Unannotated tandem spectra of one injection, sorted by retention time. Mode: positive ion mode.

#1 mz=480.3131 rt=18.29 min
{[135.0835, 3%]|[159.1173, 4%]|[167.0597, 29%]|[171.0927, 7%]|[195.0529, 40%]|[224.0831, 40%]|[252.0746, 100%]|[291.1625, 7%]|[295.2130, 7%]|[295.2325, 7%]|[417.2382, 3%]|[480.3093, 39%]}

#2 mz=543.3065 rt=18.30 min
{[326.1763, 2%]|[525.1991, 3%]|[525.2832, 8%]|[525.3042, 5%]|[543.3129, 100%]}

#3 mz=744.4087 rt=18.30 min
{[120.0781, 5%]|[162.0978, 17%]|[287.1555, 23%]|[289.1513, 68%]|[295.2240, 15%]|[295.2361, 8%]|[388.2094, 53%]|[388.2288, 18%]|[501.2920, 100%]|[726.2979, 12%]}

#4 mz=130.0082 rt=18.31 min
{[50.0191, 7%]|[51.0245, 27%]|[55.0572, 21%]|[56.9454, 11%]|[77.0395, 100%]|[84.0432, 44%]|[84.0815, 4%]|[103.0526, 43%]|[128.0476, 38%]}

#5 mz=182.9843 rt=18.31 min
{[55.9379, 40%]|[56.9444, 100%]|[72.9364, 13%]|[77.0406, 29%]|[96.9374, 31%]|[97.9703, 66%]|[100.9308, 22%]|[105.0312, 8%]|[108.9682, 27%]|[115.0568, 44%]|[168.0652, 5%]}

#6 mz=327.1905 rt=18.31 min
{[70.0650, 34%]|[77.0401, 20%]|[98.9844, 100%]|[152.0477, 13%]|[152.0614, 61%]|[153.0680, 27%]|[182.1251, 55%]|[210.1093, 15%]|[213.1055, 20%]|[215.0196, 25%]|[229.0997, 21%]|[251.0413, 41%]|[251.1117, 16%]|[327.1917, 43%]}

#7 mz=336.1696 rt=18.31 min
{[167.0650, 13%]|[177.0529, 13%]|[192.0656, 30%]|[193.0745, 52%]|[194.0854, 7%]|[195.0910, 14%]|[220.0867, 70%]|[221.0920, 56%]|[222.0767, 16%]|[222.1079, 11%]|[264.1159, 16%]|[292.1913, 21%]|[318.1682, 9%]|[336.1650, 100%]}

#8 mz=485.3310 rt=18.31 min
{[72.0862, 37%]|[86.0980, 100%]|[227.1759, 11%]|[255.1815, 35%]|[354.2365, 14%]|[467.2090, 31%]}

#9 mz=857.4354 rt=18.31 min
{[241.0793, 25%]|[263.1378, 17%]|[341.1395, 9%]|[369.1418, 100%]|[376.2341, 7%]|[410.2142, 7%]|[454.2214, 25%]|[482.1838, 10%]|[482.2256, 89%]|[567.3006, 11%]|[595.2910, 59%]|[595.3136, 93%]|[603.2253, 9%]|[857.4316, 22%]}

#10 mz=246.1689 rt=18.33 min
{[69.0688, 9%]|[71.9544, 2%]|[84.9661, 5%]|[86.0972, 100%]|[95.0573, 8%]|[132.0989, 19%]|[132.1049, 9%]|[171.0376, 10%]|[200.0654, 8%]|[200.1533, 8%]|[200.1698, 16%]|[228.1260, 7%]}

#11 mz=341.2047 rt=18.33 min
{[81.0731, 10%]|[98.0635, 19%]|[126.0900, 24%]|[152.0647, 17%]|[154.0855, 100%]|[165.0686, 14%]|[182.0729, 15%]|[182.1137, 32%]|[223.1028, 11%]|[228.0925, 11%]|[229.0313, 22%]|[229.0480, 17%]|[267.1762, 27%]|[323.1593, 13%]}

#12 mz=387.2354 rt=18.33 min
{[86.0987, 5%]|[148.0819, 3%]|[250.1153, 4%]|[260.1095, 13%]|[272.0891, 14%]|[305.1512, 10%]|[387.2375, 100%]}

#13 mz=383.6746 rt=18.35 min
{[77.0436, 18%]|[103.0525, 26%]|[120.0837, 100%]|[140.0016, 20%]|[151.0131, 25%]|[167.0124, 22%]|[169.0661, 26%]|[223.1149, 17%]|[250.0577, 18%]|[278.0366, 24%]|[278.0549, 41%]|[295.0653, 39%]|[310.1346, 61%]|[360.6600, 22%]}

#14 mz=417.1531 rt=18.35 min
{[103.0576, 6%]|[119.0466, 6%]|[131.0441, 3%]|[139.1047, 10%]|[153.0508, 7%]|[163.0747, 9%]|[167.0717, 100%]|[173.0533, 7%]|[181.0489, 32%]|[191.0658, 17%]|[191.0787, 19%]|[207.0632, 8%]|[313.0911, 10%]|[417.1584, 73%]}

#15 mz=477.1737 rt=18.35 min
{[70.0647, 5%]|[151.0703, 37%]|[167.0667, 15%]|[167.0754, 100%]|[181.0495, 36%]|[219.0551, 35%]|[233.0808, 23%]|[251.1207, 9%]|[413.1895, 36%]}

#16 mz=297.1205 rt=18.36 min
{[73.0487, 14%]|[133.0174, 4%]|[141.0699, 4%]|[176.9834, 10%]|[178.9967, 14%]|[190.9973, 15%]|[191.0078, 9%]|[194.1168, 2%]|[203.0065, 4%]|[205.0210, 15%]|[207.0307, 20%]|[248.9901, 61%]|[265.0224, 53%]|[281.0509, 100%]}

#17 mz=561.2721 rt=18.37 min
{[239.0561, 13%]|[501.2746, 76%]|[561.2650, 100%]}

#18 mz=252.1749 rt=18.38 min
{[135.0945, 15%]|[153.0271, 11%]|[159.0942, 15%]|[180.0746, 50%]|[181.0894, 21%]|[181.1017, 8%]|[192.0808, 36%]|[193.0917, 24%]|[194.0948, 28%]|[208.1096, 96%]|[209.1174, 100%]|[210.1235, 13%]|[222.1219, 13%]|[234.1653, 38%]}

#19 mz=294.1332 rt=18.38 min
{[77.0341, 5%]|[79.0573, 7%]|[91.0570, 30%]|[102.0436, 5%]|[107.0876, 32%]|[163.0733, 100%]|[187.0651, 7%]}

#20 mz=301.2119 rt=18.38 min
{[55.0569, 15%]|[57.0652, 8%]|[58.0674, 2%]|[69.0730, 15%]|[72.0821, 71%]|[86.0966, 100%]|[95.0792, 5%]|[114.0907, 32%]|[123.1150, 5%]|[138.0654, 6%]|[142.0865, 12%]|[160.1309, 76%]|[211.0194, 9%]|[255.1520, 8%]}

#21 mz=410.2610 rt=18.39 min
{[70.0664, 15%]|[86.0966, 4%]|[138.0555, 21%]|[138.0911, 15%]|[140.1085, 16%]|[149.0183, 11%]|[152.1065, 100%]|[154.1239, 44%]|[265.0995, 7%]|[306.1688, 23%]|[369.0961, 25%]|[392.1343, 35%]}

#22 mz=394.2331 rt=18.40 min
{[138.0939, 100%]|[140.1068, 85%]|[150.0244, 13%]|[193.0907, 22%]|[251.1754, 34%]|[280.1393, 9%]|[340.1931, 20%]}

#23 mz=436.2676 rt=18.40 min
{[86.0926, 1%]|[109.1005, 10%]|[124.0372, 42%]|[131.0868, 6%]|[149.0260, 1%]|[175.1070, 3%]|[189.1167, 5%]|[390.2406, 2%]|[418.1714, 10%]|[418.2162, 7%]|[436.2717, 100%]}

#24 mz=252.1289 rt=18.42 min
{[56.9660, 7%]|[130.0707, 4%]|[152.0518, 9%]|[165.0742, 7%]|[180.0797, 15%]|[181.0854, 8%]|[193.0855, 16%]|[206.0974, 19%]|[208.1088, 100%]|[209.1181, 41%]|[209.1310, 7%]|[210.1213, 8%]|[222.1230, 8%]|[234.1683, 14%]}

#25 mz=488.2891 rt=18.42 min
{[356.1845, 7%]|[375.1479, 4%]|[488.2860, 100%]}

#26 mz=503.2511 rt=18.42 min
{[86.1009, 10%]|[263.1270, 5%]|[302.1924, 6%]|[311.1449, 2%]|[335.1933, 17%]|[353.1842, 8%]|[353.2040, 7%]|[371.2057, 22%]|[431.2075, 6%]|[485.2585, 4%]|[503.2547, 100%]}

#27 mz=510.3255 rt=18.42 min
{[125.0895, 17%]|[151.1138, 35%]|[155.1026, 43%]|[163.0992, 15%]|[165.1285, 23%]|[171.0982, 31%]|[171.1163, 24%]|[195.1345, 42%]|[213.1218, 33%]|[249.2220, 19%]|[262.1435, 15%]|[277.2112, 100%]|[295.2167, 39%]|[357.1854, 45%]}

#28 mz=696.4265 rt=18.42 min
{[72.0883, 10%]|[263.1316, 18%]|[263.1476, 10%]|[324.1658, 11%]|[324.1855, 15%]|[324.1965, 24%]|[395.2075, 12%]|[395.2294, 52%]|[480.3197, 62%]|[508.3051, 100%]|[531.2613, 14%]|[621.3757, 70%]|[678.2912, 16%]|[678.3121, 16%]}

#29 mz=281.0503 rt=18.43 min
{[73.0478, 5%]|[79.0569, 11%]|[81.0698, 40%]|[84.9618, 23%]|[91.0556, 30%]|[119.0512, 14%]|[123.0767, 7%]|[149.0186, 61%]|[150.0273, 100%]|[151.0252, 15%]|[190.9982, 26%]|[205.0172, 67%]|[248.9845, 15%]|[265.0306, 31%]}

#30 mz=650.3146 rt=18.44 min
{[70.0678, 50%]|[86.0980, 28%]|[182.0812, 27%]|[193.1310, 55%]|[279.1221, 83%]|[279.1345, 75%]|[279.1474, 100%]|[650.3159, 51%]}

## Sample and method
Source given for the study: vinegar
Instrument: Agilent 5977B,  TripleTOF5600
Material: commercial vinegar
Data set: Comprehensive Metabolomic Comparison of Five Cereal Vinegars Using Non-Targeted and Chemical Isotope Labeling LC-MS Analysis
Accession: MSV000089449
